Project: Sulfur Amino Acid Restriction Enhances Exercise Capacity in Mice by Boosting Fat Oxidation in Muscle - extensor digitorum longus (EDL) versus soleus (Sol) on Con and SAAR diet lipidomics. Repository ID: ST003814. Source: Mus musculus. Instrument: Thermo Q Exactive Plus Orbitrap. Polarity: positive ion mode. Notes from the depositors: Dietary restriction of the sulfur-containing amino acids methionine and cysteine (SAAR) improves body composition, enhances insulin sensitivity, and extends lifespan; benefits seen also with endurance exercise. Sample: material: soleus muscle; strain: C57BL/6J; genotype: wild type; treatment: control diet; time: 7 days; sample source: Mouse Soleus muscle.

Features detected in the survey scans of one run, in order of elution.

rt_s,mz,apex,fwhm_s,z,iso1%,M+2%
694,393.296,1.5e6,8,1,23,-
694,259.190,7.1e5,10,-,-,-
694,416.372,5.2e5,10,-,-,-
695,470.420,1.0e6,11,1,30,-
695,458.420,3.8e5,10,-,-,-
696,378.229,1.5e6,10,-,-,-
698,312.325,3.0e6,16,1,23,-
698,582.545,6.4e5,23,1,38,-
698,374.326,5.2e5,10,-,-,-
701,320.175,6.8e5,10,1,18,-
701,360.167,4.3e5,10,-,-,-
701,780.516,3.5e5,18,-,-,-
702,789.726,2.1e6,49,-,-,-
702,808.548,1.2e6,11,1,49,14
702,802.739,1.1e6,51,-,-,-
702,367.356,9.4e5,52,-,-,-
702,464.430,7.3e5,10,-,-,-
704,519.513,6.7e5,10,1,40,-
704,616.613,6.6e5,11,1,39,-
704,658.292,3.8e5,9,-,-,-
704,769.757,3.2e5,48,-,-,-
704,814.558,3.0e5,13,1,51,-
705,818.589,1.4e6,24,1,47,16
705,575.305,1.2e6,10,1,32,28
705,662.409,5.3e5,10,1,38,-
705,368.185,4.5e5,10,-,-,-
706,345.314,7.1e5,86,-,-,-
706,386.341,4.6e5,14,1,28,-
708,381.314,5.3e5,11,1,33,-
708,352.357,3.7e5,9,-,-,-
708,273.257,3.0e5,11,-,-,-
709,874.566,1.1e6,11,1,62,18
709,542.477,8.6e5,13,1,29,-
709,385.346,7.3e5,10,1,26,18
709,512.467,4.2e5,14,1,36,-
711,453.429,4.5e5,25,-,-,-
711,343.262,3.2e5,10,-,-,-
712,494.565,1.4e6,10,1,35,-
712,477.383,7.5e5,11,-,-,-
712,552.534,7.1e5,32,1,37,-
712,361.345,4.8e5,46,1,34,-
712,672.401,4.5e5,13,1,45,-
712,360.289,3.6e5,10,-,-,-
712,535.508,3.4e5,28,-,-,-
712,489.383,3.3e5,10,-,-,-
713,875.212,1.7e6,8,1,48,11
713,838.558,1.4e6,13,1,54,-
713,374.341,1.3e6,10,1,27,-
713,437.446,7.7e5,10,1,27,-
713,383.399,7.6e5,8,1,25,-
713,379.320,6.6e5,10,-,-,-
713,303.304,5.2e5,10,-,-,-
713,282.279,4.1e5,24,-,-,-
713,873.217,4.0e5,8,-,-,-
715,560.422,4.7e5,7,1,34,-
715,790.558,3.2e5,8,1,57,-
716,614.597,1.1e6,11,1,43,-
716,473.317,7.0e5,10,-,-,-
716,338.539,3.9e5,11,-,-,-
716,628.613,3.2e5,10,1,52,-
718,576.417,6.3e5,7,1,44,-
718,420.404,3.5e5,8,-,-,-
719,489.312,1.2e6,8,1,41,-
719,381.372,8.7e5,38,1,25,-
719,750.599,6.1e5,17,-,-,-
719,252.021,5.3e5,10,-,-,-
719,658.292,4.9e5,8,-,-,-
720,479.243,1.7e6,15,1,23,-
720,444.368,1.3e6,10,-,-,-
720,332.157,5.7e5,8,-,-,-
720,698.284,5.5e5,10,-,-,-
720,404.315,4.6e5,8,-,-,-
720,676.302,3.4e5,7,-,-,-
720,412.260,3.4e5,7,-,-,-
720,564.534,3.3e5,15,-,-,-
720,469.119,3.3e5,8,-,-,-
722,964.614,3.1e6,10,1,67,21
722,449.323,1.9e6,7,1,31,-
722,950.634,1.1e6,10,1,59,-
722,531.280,1.0e6,11,1,33,-
722,376.297,9.6e5,8,-,-,-
722,517.459,8.6e5,11,1,33,-
722,513.270,8.4e5,11,1,31,-
722,394.222,6.8e5,390,-,-,-
722,445.328,5.9e5,7,-,-,-
722,484.377,5.8e5,12,-,-,-
722,717.552,5.7e5,8,-,-,-
722,467.349,4.9e5,10,-,-,-
722,564.365,4.9e5,6,-,-,-
722,477.318,4.5e5,6,-,-,-
722,389.339,4.3e5,11,-,-,-
722,336.287,4.3e5,7,-,-,-
722,548.307,4.3e5,11,-,-,-
722,415.356,4.0e5,62,-,-,-
722,677.357,3.7e5,11,-,-,-
722,491.101,3.5e5,6,-,-,-
722,388.320,3.3e5,6,-,-,-
722,802.595,3.2e5,6,-,-,-
722,489.427,3.0e5,11,-,-,-
723,848.579,3.1e6,11,1,49,28
723,421.328,2.5e6,7,1,23,21
723,969.569,2.3e6,8,1,62,19
723,393.297,1.9e6,14,1,21,24
723,423.213,1.8e6,11,1,22,-
723,870.562,1.7e6,8,1,47,-
723,483.271,1.4e6,14,1,19,-
723,724.488,1.3e6,8,1,43,-
723,363.286,1.3e6,8,-,-,-
723,357.314,1.3e6,83,1,29,-
723,359.330,1.2e6,55,-,-,-
723,844.546,9.5e5,11,1,44,-
723,739.574,9.0e5,10,1,52,-
723,363.156,8.8e5,11,1,30,-
723,439.355,8.5e5,15,1,38,-
723,568.529,8.3e5,17,1,37,-
723,355.299,7.9e5,118,1,29,-
723,840.572,7.6e5,10,1,51,-
723,487.375,7.5e5,8,1,37,-
723,955.590,7.4e5,8,1,68,-
723,479.349,6.9e5,11,-,-,-
723,774.563,6.4e5,10,1,48,-
723,587.500,6.4e5,12,1,32,-
723,751.631,6.3e5,10,1,49,-
723,451.339,6.0e5,10,-,-,-
723,573.484,5.9e5,10,-,-,-
723,321.239,5.9e5,12,-,-,-
723,477.333,5.7e5,8,-,-,-
723,259.169,5.6e5,19,-,-,-
723,467.204,5.6e5,8,-,-,-
723,266.172,5.4e5,12,-,-,-
723,449.338,5.4e5,11,-,-,-
723,796.546,5.4e5,8,1,47,-
723,465.318,5.3e5,7,-,-,-
723,506.360,5.3e5,7,-,-,-
723,820.547,5.3e5,10,1,46,-
723,397.307,5.3e5,11,-,-,-
723,481.365,5.2e5,11,-,-,-
723,726.506,5.2e5,10,1,49,-
723,405.372,5.0e5,86,-,-,-
723,721.584,4.7e5,10,-,-,-
723,461.338,4.6e5,11,-,-,-
723,428.313,4.5e5,6,-,-,-
723,358.308,4.4e5,10,-,-,-
723,557.489,4.2e5,10,-,-,-
723,379.296,4.1e5,11,-,-,-
723,826.594,4.0e5,8,-,-,-
723,403.356,4.0e5,69,-,-,-
723,467.385,3.8e5,11,-,-,-
723,469.365,3.8e5,8,-,-,-
723,293.208,3.7e5,12,-,-,-
723,426.357,3.5e5,15,-,-,-
723,507.365,3.5e5,7,-,-,-
723,559.506,3.4e5,10,-,-,-
723,405.297,3.4e5,12,-,-,-
723,589.516,3.3e5,11,-,-,-
723,860.540,3.3e5,8,-,-,-
723,447.344,3.1e5,10,-,-,-
723,603.495,3.1e5,8,-,-,-
723,339.141,3.1e5,11,-,-,-
723,739.594,3.0e5,15,1,57,-
725,822.563,2.1e6,11,1,55,24
725,463.354,2.0e6,11,1,34,-
725,465.370,1.5e6,11,1,25,-
725,702.506,1.4e6,11,1,44,-
725,842.590,1.4e6,8,1,48,-
725,707.605,1.3e6,10,1,49,-
725,822.186,1.2e6,12,1,43,-
725,864.572,1.2e6,8,1,57,-
725,407.312,1.1e6,11,1,28,-
725,451.354,9.6e5,10,1,25,-
725,377.302,9.4e5,10,-,-,-
725,487.448,7.5e5,7,-,-,-
725,482.493,6.5e5,11,-,-,-
725,762.128,6.4e5,12,1,32,-
725,533.884,6.2e5,10,-,-,-
725,696.269,5.9e5,7,-,-,-
725,427.356,5.6e5,101,-,-,-
725,435.344,5.4e5,10,-,-,-
725,471.213,5.4e5,12,-,-,-
725,593.905,5.2e5,7,-,-,-
725,593.942,5.1e5,11,-,-,-
725,332.292,4.7e5,10,-,-,-
725,437.339,4.7e5,11,-,-,-
725,433.328,4.6e5,8,-,-,-
725,605.511,4.4e5,11,-,-,-
725,748.488,4.3e5,7,-,-,-
725,645.542,4.3e5,12,-,-,-
725,460.363,4.1e5,12,-,-,-
725,477.355,4.0e5,10,-,-,-
725,453.370,4.0e5,11,-,-,-
725,399.323,3.8e5,11,-,-,-
725,447.323,3.8e5,8,-,-,-
725,485.359,3.8e5,10,-,-,-
725,405.333,3.8e5,15,-,-,-
725,433.292,3.7e5,10,-,-,-
725,526.316,3.6e5,18,-,-,-
725,463.340,3.5e5,11,-,-,-
725,830.531,3.5e5,11,-,-,-
725,465.333,3.5e5,11,-,-,-
725,463.136,3.3e5,10,-,-,-
